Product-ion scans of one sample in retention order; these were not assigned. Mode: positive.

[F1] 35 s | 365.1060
strong (>30%): 365.105
medium (5-30%): 203.052 147.081 129.074 124.076 129.101 130.999 136.094 95.051 347.110 91.036 144.105 261.026 136.075

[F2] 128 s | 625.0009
strong (>30%): 622.029
medium (5-30%): 623.030 477.987 540.007 455.985 393.970 331.949 289.944
weak (<5%): 415.975 541.010 475.997 245.936 269.939 542.017

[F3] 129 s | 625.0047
strong (>30%): 622.029 623.029
medium (5-30%): 540.011 475.995 558.016 477.987 455.988 541.009 331.954 415.968 448.976
weak (<5%): 413.977 393.969 351.957

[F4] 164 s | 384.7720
strong (>30%): 102.092 202.108
medium (5-30%): 123.117 128.108 84.082 145.049 284.184 184.171 203.113 193.136 302.193 103.094 324.222 112.085

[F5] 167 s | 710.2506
strong (>30%): 310.174 540.266 147.112 268.097 130.085 355.121 311.179 136.076 661.266 292.172 661.766
medium (5-30%): 484.162 597.780 167.043

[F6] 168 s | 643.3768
strong (>30%): 643.375 260.113 102.090 261.114
medium (5-30%): 128.104 460.223 385.267 203.058 612.671 184.169 97.029 500.294 302.199 537.077

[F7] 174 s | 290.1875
strong (>30%): 202.107 102.090 145.049
medium (5-30%): 124.121 213.224 99.043 146.056 84.081 203.111 122.095 121.063 81.072 98.977 209.928

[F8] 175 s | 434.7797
strong (>30%): 202.107 102.091
medium (5-30%): 89.061 385.262 379.788 153.059 299.043 359.835 145.052 358.998 302.190 254.982 210.978 171.995

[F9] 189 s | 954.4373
strong (>30%): 954.432 889.117 629.328 276.153 129.103 916.453 883.445 375.221 258.145 829.440
medium (5-30%): 888.785 889.785 915.773 130.086

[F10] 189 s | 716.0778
strong (>30%): 629.317 698.338 129.102 500.282 173.127 136.077 387.198 601.326 112.087 276.155 102.054 226.084 231.099 535.177

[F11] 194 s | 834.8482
strong (>30%): 199.071 217.082 312.154 110.070 173.127 129.103 213.089 641.008 136.077
medium (5-30%): 201.125 181.065 310.176 311.182 189.087

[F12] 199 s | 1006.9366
strong (>30%): 540.264 326.172 310.177 243.133 231.096 344.182 542.248 213.086 147.113 312.156 655.325 439.218 1006.951
medium (5-30%): 473.223

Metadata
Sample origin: Homo sapiens
MS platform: maXis
This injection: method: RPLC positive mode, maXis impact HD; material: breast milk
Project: human breast milk metabolomics (positive mode)
